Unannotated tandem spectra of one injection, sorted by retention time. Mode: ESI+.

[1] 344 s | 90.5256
57.3258[4]
69.4537[4]
72.0806[100]

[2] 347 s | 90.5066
70.0650[5]
72.0807[100]
84.9121[3]

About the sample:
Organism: Mus musculus
Acquired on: Q Exactive
Run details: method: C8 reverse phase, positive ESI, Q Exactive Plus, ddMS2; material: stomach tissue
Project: Mice GIMap Stomach Positive
MassIVE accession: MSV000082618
